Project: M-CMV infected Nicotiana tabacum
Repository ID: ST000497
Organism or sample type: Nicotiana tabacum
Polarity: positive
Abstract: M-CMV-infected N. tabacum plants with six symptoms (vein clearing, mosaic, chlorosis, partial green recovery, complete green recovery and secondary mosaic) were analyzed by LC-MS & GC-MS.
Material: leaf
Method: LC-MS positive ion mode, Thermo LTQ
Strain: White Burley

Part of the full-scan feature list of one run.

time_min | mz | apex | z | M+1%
5.32 | 571.1 | 4.8e4 | - | -
5.32 | 594.6 | 3.4e4 | - | -
5.32 | 575.8 | 2.7e4 | - | -
5.32 | 994.6 | 2.2e4 | - | -
5.32 | 149.1 | 2.2e4 | - | -
5.32 | 615.1 | 2.1e4 | - | -
5.32 | 616.4 | 2.1e4 | 1 | 59
5.32 | 996.0 | 1.8e4 | - | -
5.32 | 577.0 | 1.8e4 | - | -
5.32 | 593.6 | 1.6e4 | - | -
5.32 | 349.4 | 1.6e4 | - | -
5.32 | 611.1 | 1.3e4 | - | -
5.32 | 569.9 | 1.3e4 | - | -
5.33 | 903.3 | 3.0e4 | - | -
5.33 | 483.6 | 1.4e4 | - | -
5.34 | 522.8 | 4.8e4 | 1 | 26
5.34 | 310.3 | 2.9e4 | - | -
5.34 | 832.8 | 1.9e4 | 1 | 61
5.34 | 878.5 | 1.8e4 | - | -
5.34 | 192.9 | 1.3e4 | - | -
5.34 | 585.3 | 1.3e4 | - | -
5.35 | 617.1 | 1.4e4 | - | -
5.35 | 836.6 | 1.2e4 | - | -
5.36 | 554.8 | 6.9e4 | 1 | 50
5.36 | 421.4 | 4.6e4 | - | -
5.36 | 274.2 | 2.3e4 | - | -
5.36 | 276.2 | 1.9e4 | - | -
5.36 | 619.4 | 1.8e4 | - | -
5.36 | 999.5 | 1.6e4 | - | -
5.36 | 275.3 | 2.2e4 | - | -
5.36 | 101.0 | 1.6e4 | - | -
5.36 | 664.3 | 1.4e4 | - | -
5.36 | 992.3 | 1.3e4 | - | -
5.37 | 200.2 | 4.1e4 | - | -
5.37 | 967.9 | 3.3e4 | 1 | 42
5.37 | 855.8 | 1.6e4 | - | -
5.38 | 404.2 | 4.0e4 | 1 | 35
5.38 | 550.9 | 3.5e4 | - | -
5.38 | 890.5 | 2.0e4 | 1 | 59
5.38 | 708.0 | 1.6e4 | - | -
5.38 | 362.2 | 1.5e4 | - | -
5.38 | 721.5 | 1.4e4 | - | -
5.38 | 363.1 | 1.3e4 | - | -
5.38 | 409.4 | 3.4e4 | 1 | 24
5.38 | 313.4 | 3.0e4 | - | -
5.38 | 264.2 | 1.7e4 | - | -
5.38 | 875.8 | 1.4e4 | - | -
5.38 | 394.5 | 1.4e4 | - | -
5.39 | 369.3 | 2.9e4 | - | -
5.39 | 387.3 | 1.7e4 | - | -
5.39 | 970.0 | 1.6e4 | - | -
5.39 | 764.5 | 1.6e4 | - | -
5.39 | 849.8 | 1.5e4 | - | -
5.39 | 122.2 | 1.5e4 | - | -
5.39 | 892.9 | 1.3e4 | - | -
5.40 | 390.3 | 4.3e4 | - | -
5.40 | 834.9 | 3.9e4 | - | -
5.40 | 383.3 | 3.1e4 | - | -
5.40 | 638.6 | 2.5e4 | 1 | 57
5.40 | 836.9 | 2.1e4 | - | -
5.40 | 486.3 | 1.9e4 | - | -
5.40 | 677.1 | 1.8e4 | - | -
5.41 | 904.1 | 5.9e4 | 1 | 55
5.41 | 717.9 | 4.6e4 | 1 | 57
5.41 | 854.2 | 4.0e4 | - | -
5.41 | 511.6 | 3.8e4 | - | -
5.41 | 206.2 | 2.9e4 | - | -
5.41 | 419.7 | 2.7e4 | - | -
5.41 | 723.4 | 2.0e4 | 1 | 43
5.41 | 582.6 | 1.8e4 | - | -
5.41 | 738.4 | 1.8e4 | - | -
5.41 | 745.1 | 1.7e4 | - | -
5.41 | 794.8 | 1.5e4 | - | -
5.41 | 816.8 | 1.3e4 | - | -
5.41 | 960.4 | 6.9e4 | 1 | 51
5.41 | 559.1 | 6.4e4 | - | -
5.41 | 881.2 | 6.2e4 | - | -
5.41 | 791.6 | 4.7e4 | 1 | 65
5.41 | 231.2 | 3.5e4 | - | -
5.41 | 233.3 | 2.8e4 | - | -
5.41 | 852.4 | 2.7e4 | - | -
5.41 | 718.5 | 1.9e4 | - | -
5.41 | 245.5 | 1.5e4 | - | -
5.41 | 398.4 | 1.5e4 | - | -
5.41 | 133.1 | 1.5e4 | - | -
5.41 | 739.4 | 1.5e4 | - | -
5.42 | 576.6 | 3.7e4 | - | -
5.43 | 853.4 | 3.2e4 | - | -
5.43 | 628.6 | 3.2e4 | - | -
5.43 | 602.4 | 1.8e4 | - | -
5.43 | 768.7 | 1.6e4 | - | -
5.43 | 957.8 | 1.4e4 | - | -
5.43 | 518.5 | 4.8e4 | - | -
5.43 | 540.6 | 3.4e4 | - | -
5.43 | 664.6 | 3.3e4 | - | -
5.43 | 931.9 | 2.8e4 | - | -
5.43 | 708.8 | 2.3e4 | - | -
5.43 | 615.5 | 2.0e4 | - | -
5.43 | 617.8 | 1.8e4 | - | -
5.43 | 643.7 | 1.8e4 | 1 | 62
